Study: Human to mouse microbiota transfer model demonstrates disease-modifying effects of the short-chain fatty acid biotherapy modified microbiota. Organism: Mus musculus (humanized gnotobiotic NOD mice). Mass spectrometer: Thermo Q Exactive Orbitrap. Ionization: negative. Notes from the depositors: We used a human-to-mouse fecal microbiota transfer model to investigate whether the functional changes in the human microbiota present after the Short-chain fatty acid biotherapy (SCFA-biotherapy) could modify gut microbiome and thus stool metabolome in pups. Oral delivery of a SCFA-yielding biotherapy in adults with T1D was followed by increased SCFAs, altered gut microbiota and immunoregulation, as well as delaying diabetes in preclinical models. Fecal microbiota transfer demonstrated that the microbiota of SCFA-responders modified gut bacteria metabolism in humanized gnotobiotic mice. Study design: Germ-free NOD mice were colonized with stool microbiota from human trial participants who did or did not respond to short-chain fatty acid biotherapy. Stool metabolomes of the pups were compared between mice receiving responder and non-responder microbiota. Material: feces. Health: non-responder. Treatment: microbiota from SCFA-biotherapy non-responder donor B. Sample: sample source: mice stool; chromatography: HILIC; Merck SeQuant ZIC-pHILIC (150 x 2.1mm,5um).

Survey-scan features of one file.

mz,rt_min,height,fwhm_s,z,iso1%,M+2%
255.1352,4.67,1.4e6,11,-,-,-
405.1904,4.67,1.1e6,11,-,-,-
561.3049,4.67,1.1e6,14,-,-,-
244.1177,4.67,1.0e6,7,-,-,-
402.1950,4.69,2.8e6,6,-,-,-
582.2812,4.69,2.7e6,47,-,-,-
324.1581,4.69,2.6e6,5,-,-,-
329.1968,4.69,2.6e6,8,-,-,-
373.1682,4.69,2.6e6,13,-,-,-
315.1451,4.69,2.5e6,5,-,-,-
262.1125,4.69,2.5e6,5,-,-,-
353.1965,4.69,2.4e6,14,-,-,-
227.0834,4.69,2.4e6,6,-,-,-
443.2283,4.69,2.3e6,5,-,-,-
327.1806,4.69,2.3e6,8,-,-,-
256.1392,4.69,2.3e6,9,-,-,-
365.1959,4.69,2.3e6,10,-,-,-
417.2492,4.69,2.2e6,8,-,-,-
211.0976,4.69,2.2e6,10,-,-,-
434.2555,4.69,2.1e6,5,-,-,-
553.3231,4.69,2.1e6,5,-,-,-
373.2586,4.69,2.0e6,32,-,-,-
456.2620,4.69,2.0e6,12,-,-,-
223.6154,4.69,2.0e6,5,-,-,-
163.1049,4.69,2.0e6,5,-,-,-
563.5030,4.69,1.9e6,5,-,-,-
504.2319,4.69,1.8e6,7,-,-,-
233.6038,4.69,1.8e6,6,-,-,-
164.1129,4.69,1.8e6,5,-,-,-
648.3203,4.69,1.6e6,7,-,-,-
480.2414,4.69,1.5e6,5,-,-,-
120.0122,4.69,1.5e6,8,-,-,-
203.1001,4.69,1.4e6,11,-,-,-
339.1778,4.69,1.4e6,7,-,-,-
254.1032,4.69,1.4e6,7,-,-,-
207.0858,4.69,1.3e6,10,-,-,-
188.0962,4.69,1.2e6,7,-,-,-
315.1806,4.69,1.2e6,6,-,-,-
199.0974,4.69,9.8e5,10,-,-,-
275.1316,4.70,2.7e6,5,-,-,-
469.2249,4.70,2.7e6,10,-,-,-
301.2018,4.70,2.5e6,6,-,-,-
271.1283,4.70,2.4e6,7,-,-,-
222.1182,4.70,2.3e6,11,-,-,-
455.1737,4.70,2.2e6,5,-,-,-
169.0867,4.70,2.2e6,7,-,-,-
183.1024,4.70,2.2e6,13,-,-,-
341.6585,4.70,2.1e6,6,-,-,-
162.0226,4.70,2.1e6,8,-,-,-
271.1547,4.70,2.1e6,8,-,-,-
235.1518,4.70,2.0e6,6,-,-,-
241.0985,4.70,1.8e6,13,-,-,-
232.6419,4.70,1.7e6,5,-,-,-
154.0620,4.70,1.7e6,8,-,-,-
193.0702,4.70,1.6e6,5,-,-,-
157.0867,4.70,1.5e6,8,-,-,-
276.6390,4.70,1.4e6,5,-,-,-
247.5981,4.70,1.4e6,6,-,-,-
185.1180,4.70,1.4e6,6,-,-,-
317.1962,4.70,1.3e6,8,-,-,-
535.4727,4.70,1.2e6,5,-,-,-
265.1448,4.72,2.2e6,5,-,-,-
150.0971,4.72,2.0e6,6,-,-,-
202.0756,4.72,1.6e6,8,-,-,-
197.1180,4.72,1.2e6,10,-,-,-
240.0907,4.72,1.0e6,5,-,-,-
171.1388,4.76,6.3e5,5,-,-,-
390.2024,4.79,1.0e6,16,-,-,-
531.2975,4.79,1.0e6,11,-,-,-
442.2802,4.81,1.1e6,12,-,-,-
405.0487,4.81,9.7e5,8,-,-,-
165.0554,4.81,8.4e5,12,-,-,-
395.2433,4.81,6.3e5,6,-,-,-
225.1607,4.82,1.6e6,17,-,-,-
112.9853,4.82,1.5e6,14,-,-,-
241.1336,4.82,1.2e6,7,-,-,-
313.1082,4.82,1.1e6,12,-,-,-
416.2455,4.82,8.3e5,7,-,-,-
556.3250,4.84,1.6e6,14,-,-,-
299.0561,4.84,1.1e6,11,-,-,-
478.2937,4.84,9.4e5,12,-,-,-
272.0643,4.84,8.9e5,13,-,-,-
123.9018,4.84,8.1e5,11,-,-,-
315.1273,4.84,7.5e5,10,-,-,-
259.2064,4.84,6.2e5,10,-,-,-
606.4083,4.85,1.6e6,14,-,-,-
324.1310,4.85,7.8e5,12,-,-,-
114.9361,4.85,5.8e5,10,-,-,-
459.3748,4.87,9.9e5,13,-,-,-
349.0929,4.87,7.2e5,10,-,-,-
311.0768,4.87,6.7e5,8,-,-,-
483.3111,4.88,1.2e6,12,-,-,-
100.9854,4.88,9.4e5,13,-,-,-
219.5872,4.88,7.5e5,7,-,-,-
475.2559,4.90,1.3e6,16,-,-,-
235.0617,4.90,8.1e5,10,-,-,-
472.2102,4.90,6.9e5,8,-,-,-
267.0508,4.90,5.0e5,8,-,-,-
504.3396,4.91,1.3e6,10,-,-,-
463.3041,4.91,7.0e5,6,-,-,-
341.0868,4.91,5.9e5,7,-,-,-
448.2805,4.91,5.3e5,5,-,-,-
340.1587,4.93,2.0e6,18,-,-,-
392.2888,4.93,1.0e6,8,-,-,-
179.0348,4.93,9.4e5,11,-,-,-
276.1389,4.93,6.8e5,6,-,-,-
339.0722,4.93,6.4e5,10,-,-,-
235.1702,4.93,6.1e5,12,-,-,-
309.2063,4.96,8.3e5,4,-,-,-
552.7689,4.97,2.5e6,8,2,45,-
515.1215,4.97,1.6e6,20,-,-,-
326.1714,4.97,1.4e6,5,-,-,-
235.1519,4.97,1.3e6,10,-,-,-
279.0868,4.97,1.3e6,32,-,-,-
455.1747,4.97,8.9e5,9,-,-,-
227.0832,4.99,2.8e6,6,-,-,-
224.6087,4.99,2.7e6,5,-,-,-
237.1131,4.99,2.6e6,6,-,-,-
406.2677,4.99,2.6e6,5,-,-,-
300.1400,4.99,2.5e6,5,-,-,-
341.1174,4.99,2.5e6,8,-,-,-
293.1328,4.99,2.3e6,5,-,-,-
214.1085,4.99,2.2e6,8,-,-,-
241.0987,4.99,2.1e6,7,-,-,-
232.6424,4.99,2.0e6,5,-,-,-
263.1403,4.99,2.0e6,7,-,-,-
329.1968,4.99,2.0e6,5,-,-,-
289.1657,4.99,2.0e6,9,-,-,-
245.6444,4.99,1.9e6,4,-,-,-
323.6592,4.99,1.9e6,5,-,-,-
340.2124,4.99,1.9e6,9,-,-,-
430.2258,4.99,1.8e6,7,-,-,-
193.0703,4.99,1.8e6,9,-,-,-
211.0810,4.99,1.8e6,10,-,-,-
419.1834,4.99,1.7e6,7,-,-,-
154.0623,4.99,1.7e6,5,-,-,-
305.1248,4.99,1.7e6,6,-,-,-
236.0896,4.99,1.6e6,6,-,-,-
583.2888,4.99,1.6e6,7,-,-,-
439.1993,4.99,1.6e6,6,-,-,-
271.1293,4.99,1.6e6,6,-,-,-
377.0870,4.99,1.5e6,31,-,-,-
120.0124,4.99,1.5e6,5,-,-,-
377.2687,4.99,1.5e6,5,-,-,-
314.2084,4.99,1.4e6,8,-,-,-
365.2326,4.99,1.4e6,10,-,-,-
187.0973,4.99,1.3e6,9,-,-,-
269.1392,4.99,1.3e6,8,-,-,-
215.0833,4.99,1.2e6,5,-,-,-
421.1853,4.99,1.2e6,6,-,-,-
375.2022,4.99,1.2e6,7,-,-,-
412.2394,4.99,1.2e6,12,-,-,-
434.2559,4.99,1.2e6,6,-,-,-
363.1564,4.99,1.1e6,6,-,-,-
347.2073,4.99,1.1e6,5,-,-,-
379.2118,4.99,1.1e6,10,-,-,-
379.1512,4.99,1.1e6,6,-,-,-
378.2023,4.99,1.0e6,5,-,-,-
481.3168,4.99,1.0e6,14,-,-,-
338.1722,4.99,9.4e5,9,-,-,-
367.1758,4.99,9.3e5,6,-,-,-
318.0982,4.99,9.3e5,6,-,-,-
360.1801,4.99,9.1e5,6,-,-,-
368.2156,4.99,8.4e5,7,-,-,-
350.1232,4.99,7.7e5,30,-,-,-
128.0351,5.00,2.8e6,6,-,-,-
309.1464,5.00,2.6e6,5,-,-,-
301.2018,5.00,2.6e6,6,-,-,-
403.2316,5.00,2.5e6,6,-,-,-
222.5927,5.00,2.5e6,4,-,-,-
150.0972,5.00,2.5e6,5,-,-,-
355.1751,5.00,2.4e6,7,-,-,-
183.1025,5.00,2.4e6,5,-,-,-
324.1575,5.00,2.4e6,9,-,-,-
323.1618,5.00,2.3e6,8,-,-,-
539.2495,5.00,2.3e6,6,-,-,-
261.1345,5.00,2.3e6,8,-,-,-
356.1819,5.00,2.3e6,5,-,-,-
223.6149,5.00,2.2e6,5,-,-,-
299.1496,5.00,2.2e6,17,-,-,-
347.2441,5.00,2.2e6,6,-,-,-
399.2017,5.00,2.1e6,5,-,-,-
381.1911,5.00,2.1e6,8,-,-,-
169.0868,5.00,2.0e6,7,-,-,-
115.0763,5.00,2.0e6,15,-,-,-
244.6056,5.00,1.9e6,5,-,-,-
327.1023,5.00,1.9e6,6,-,-,-
247.5985,5.00,1.9e6,7,-,-,-
332.1182,5.00,1.9e6,6,-,-,-
441.2128,5.00,1.8e6,8,-,-,-
525.2325,5.00,1.8e6,6,-,-,-
240.0905,5.00,1.8e6,7,-,-,-
429.2483,5.00,1.8e6,6,-,-,-
257.1755,5.00,1.7e6,5,-,-,-
266.1269,5.00,1.7e6,6,-,-,-
219.5876,5.00,1.7e6,5,-,-,-
405.1600,5.00,1.6e6,5,-,-,-
185.1182,5.00,1.6e6,6,-,-,-
245.1392,5.00,1.6e6,9,-,-,-
199.0974,5.00,1.5e6,5,-,-,-
253.1079,5.00,1.5e6,21,-,-,-
229.1080,5.00,1.5e6,7,-,-,-
363.2382,5.00,1.5e6,8,-,-,-
284.1133,5.00,1.4e6,18,-,-,-
408.1783,5.00,1.4e6,5,-,-,-
389.2533,5.00,1.4e6,8,-,-,-
317.1148,5.00,1.4e6,9,-,-,-
367.1522,5.00,1.3e6,6,-,-,-
311.1620,5.00,1.3e6,18,-,-,-
418.1909,5.00,1.3e6,6,-,-,-
553.3227,5.00,1.3e6,6,-,-,-
781.3488,5.00,1.2e6,7,-,-,-
209.1183,5.00,1.2e6,4,-,-,-
205.6006,5.00,1.1e6,6,-,-,-
251.6136,5.00,1.1e6,10,-,-,-
162.0229,5.00,1.1e6,6,-,-,-
351.1805,5.00,1.1e6,5,-,-,-
373.2222,5.00,1.0e6,5,-,-,-
253.1195,5.00,1.0e6,9,-,-,-
425.1879,5.00,1.0e6,13,-,-,-
446.1545,5.00,9.5e5,6,-,-,-
175.0974,5.00,9.3e5,21,-,-,-
261.1708,5.00,9.3e5,5,-,-,-
237.0779,5.00,9.0e5,25,-,-,-
379.1898,5.00,8.9e5,6,-,-,-
291.0875,5.00,8.9e5,23,-,-,-
327.1583,5.00,8.9e5,8,-,-,-
295.1149,5.00,8.6e5,6,-,-,-
281.1508,5.00,8.6e5,14,-,-,-
319.2124,5.00,8.5e5,5,-,-,-
406.1957,5.00,8.3e5,9,-,-,-
320.1137,5.00,7.2e5,25,-,-,-
653.3394,5.02,2.6e6,6,-,-,-
157.0869,5.02,2.4e6,7,-,-,-
315.1808,5.02,2.3e6,9,-,-,-
373.1864,5.02,2.2e6,5,-,-,-
448.2366,5.02,2.1e6,5,-,-,-
325.1406,5.02,2.0e6,10,-,-,-
289.1112,5.02,1.9e6,11,-,-,-
185.1058,5.02,1.9e6,9,-,-,-
533.2611,5.02,1.9e6,5,-,-,-
276.6381,5.02,1.9e6,6,-,-,-
202.0756,5.02,1.8e6,8,-,-,-
410.1927,5.02,1.8e6,11,-,-,-
275.1866,5.02,1.7e6,4,-,-,-
369.1910,5.02,1.7e6,8,-,-,-
265.1445,5.02,1.5e6,5,-,-,-
336.1556,5.02,1.5e6,11,-,-,-
397.1860,5.02,1.4e6,6,-,-,-
200.0927,5.02,1.4e6,27,-,-,-
253.1444,5.02,1.3e6,6,-,-,-
299.1860,5.02,1.3e6,6,-,-,-
241.1446,5.02,1.3e6,13,-,-,-
271.1916,5.02,1.2e6,4,-,-,-
477.1941,5.02,1.2e6,7,-,-,-
250.1047,5.02,1.2e6,11,-,-,-
301.1648,5.02,1.1e6,10,-,-,-
296.1137,5.02,1.1e6,11,-,-,-
267.0869,5.02,1.1e6,22,-,-,-
306.0979,5.02,9.7e5,29,-,-,-
244.1745,5.02,8.6e5,7,-,-,-
348.1086,5.02,8.5e5,24,-,-,-
226.1083,5.02,8.0e5,21,-,-,-
114.0558,5.02,7.8e5,15,-,-,-
450.2234,5.03,2.0e6,6,-,-,-
201.1132,5.03,2.0e6,8,-,-,-
443.2275,5.03,1.6e6,12,-,-,-
215.1110,5.03,1.5e6,3,-,-,-
338.0702,5.03,1.3e6,14,-,-,-
421.1591,5.03,1.3e6,20,-,-,-
357.2136,5.03,1.3e6,7,-,-,-
237.1242,5.03,1.2e6,26,-,-,-
343.1774,5.03,1.2e6,7,-,-,-
387.1515,5.03,1.2e6,7,-,-,-
180.1079,5.03,1.1e6,5,-,-,-
429.2014,5.03,1.1e6,15,-,-,-
186.0895,5.03,9.9e5,6,-,-,-
425.2507,5.03,9.2e5,17,-,-,-
234.0767,5.03,8.3e5,31,-,-,-
465.2356,5.03,8.1e5,4,-,-,-
503.2495,5.05,2.5e6,5,-,-,-
353.1728,5.05,2.0e6,16,-,-,-
278.1028,5.05,1.4e6,29,-,-,-
315.1584,5.05,1.2e6,6,-,-,-
308.1130,5.05,1.2e6,43,-,-,-
297.1464,5.06,2.0e6,20,-,-,-
345.1676,5.06,8.5e5,13,-,-,-
335.0773,5.08,7.8e5,21,-,-,-
392.1352,5.08,5.5e5,26,-,-,-
371.2191,5.09,2.1e6,11,-,-,-
376.1032,5.09,6.8e5,27,-,-,-
304.0831,5.09,5.9e5,21,-,-,-
649.2710,5.09,4.5e5,11,-,-,-
374.1241,5.09,4.5e5,15,-,-,-
352.1752,5.11,1.2e6,13,-,-,-
322.1286,5.11,9.7e5,15,-,-,-
305.0669,5.11,5.9e5,25,-,-,-
435.1748,5.11,4.9e5,12,-,-,-
453.2812,5.11,4.3e5,21,-,-,-
347.0770,5.12,9.4e5,15,-,-,-
287.0563,5.12,5.7e5,15,-,-,-
298.1153,5.12,4.4e5,20,-,-,-
239.0925,5.12,4.1e5,29,-,-,-
279.0512,5.12,4.1e5,28,-,-,-
223.0981,5.12,3.3e5,10,-,-,-
639.1558,5.14,2.0e6,24,-,-,-
224.0926,5.14,2.0e6,30,-,-,-
274.1295,5.14,6.2e5,18,-,-,-
277.0716,5.14,5.3e5,29,-,-,-
293.1145,5.14,5.0e5,25,-,-,-
320.0774,5.14,4.7e5,24,-,-,-
329.0669,5.14,4.3e5,15,-,-,-
254.1028,5.15,2.2e6,30,-,-,-
347.1358,5.15,2.1e6,21,1,18,-
257.1384,5.15,1.2e6,24,-,-,-
309.0969,5.15,1.0e6,31,-,-,-
227.0924,5.15,9.4e5,26,-,-,-
244.0282,5.15,8.5e5,25,-,-,-
449.1082,5.15,7.9e5,26,-,-,-
276.0881,5.15,5.7e5,23,-,-,-
338.1239,5.15,5.5e5,46,-,-,-
237.0596,5.15,5.0e5,29,-,-,-
283.1184,5.15,5.0e5,17,-,-,-
496.3092,5.15,4.6e5,18,-,-,-
279.0992,5.15,4.5e5,23,-,-,-
299.1273,5.15,4.4e5,20,-,-,-
361.1613,5.15,4.2e5,32,-,-,-
331.1513,5.15,4.1e5,36,-,-,-
215.0924,5.15,4.0e5,33,-,-,-
230.1393,5.15,4.0e5,15,-,-,-
304.0682,5.17,8.0e5,41,-,-,-
364.1033,5.17,5.8e5,36,-,-,-
352.1388,5.17,4.5e5,9,-,-,-
370.0950,5.17,4.5e5,6,-,-,-
301.0923,5.17,4.1e5,23,-,-,-
182.0821,5.17,3.5e5,11,-,-,-
375.1770,5.18,2.0e6,32,-,-,-
304.1338,5.18,1.4e6,14,-,-,-
379.1022,5.18,1.2e6,32,-,-,-
367.1025,5.18,1.1e6,33,-,-,-
336.1078,5.18,1.0e6,31,-,-,-
241.1080,5.18,6.2e5,31,-,-,-
201.0766,5.18,5.9e5,14,-,-,-
459.3746,5.18,5.7e5,56,-,-,-
255.0508,5.18,5.4e5,76,-,-,-
310.1284,5.18,4.8e5,25,-,-,-
268.1187,5.18,4.7e5,22,-,-,-
259.1302,5.18,4.1e5,22,-,-,-
197.0818,5.18,4.0e5,68,-,-,-
229.1191,5.18,3.9e5,33,-,-,-
340.1034,5.18,3.8e5,10,-,-,-
417.2123,5.18,3.8e5,9,-,-,-
253.0716,5.20,2.2e6,90,-,-,-
325.0929,5.20,1.8e6,36,-,-,-
337.0920,5.20,1.6e6,34,-,-,-
378.1186,5.20,1.4e6,41,-,-,-
298.1423,5.20,9.5e5,15,-,-,-
283.0817,5.20,9.0e5,36,-,-,-
212.0926,5.20,8.1e5,36,-,-,-
353.0873,5.20,7.8e5,15,-,-,-
225.0767,5.20,7.8e5,87,-,-,-
262.0726,5.20,6.6e5,34,-,-,-
335.1256,5.20,6.5e5,20,-,-,-
351.1078,5.20,6.2e5,20,-,-,-
269.1027,5.20,6.1e5,34,-,-,-
334.0932,5.20,5.8e5,14,-,-,-
406.1525,5.20,5.2e5,14,-,-,-
433.2080,5.20,5.1e5,9,-,-,-
265.1193,5.20,4.8e5,24,-,-,-
317.0679,5.20,4.0e5,13,-,-,-
343.1518,5.20,3.7e5,13,-,-,-
364.1864,5.20,3.5e5,12,-,-,-
183.0297,5.20,3.4e5,12,-,-,-
295.0819,5.22,2.5e6,36,-,-,-
259.1554,5.22,1.8e6,26,-,-,-
307.0827,5.22,1.4e6,34,-,-,-
238.0717,5.22,1.0e6,87,-,-,-
270.0973,5.22,9.7e5,30,-,-,-
297.0973,5.22,9.3e5,40,-,-,-
399.1936,5.22,9.1e5,25,-,-,-
606.4083,5.22,8.5e5,63,-,-,-
312.1081,5.22,6.4e5,18,-,-,-
263.0576,5.22,5.8e5,24,-,-,-
292.0828,5.22,5.4e5,14,-,-,-
363.0717,5.22,4.9e5,21,-,-,-
297.0614,5.22,4.9e5,29,-,-,-
281.1020,5.22,4.2e5,16,-,-,-
275.0768,5.22,3.8e5,28,-,-,-
420.1298,5.22,3.8e5,24,-,-,-
309.0616,5.22,2.8e5,14,-,-,-
294.0977,5.23,1.4e6,91,-,-,-
303.0902,5.23,1.3e6,34,-,-,-
341.0874,5.23,9.9e5,27,-,-,-
365.1356,5.23,9.7e5,28,-,-,-
339.0719,5.23,8.1e5,32,-,-,-
360.1081,5.23,7.2e5,26,-,-,-
184.0978,5.23,6.8e5,27,-,-,-
285.0973,5.23,6.7e5,79,-,-,-
215.1399,5.23,6.6e5,22,-,-,-
313.1081,5.23,6.5e5,26,-,-,-
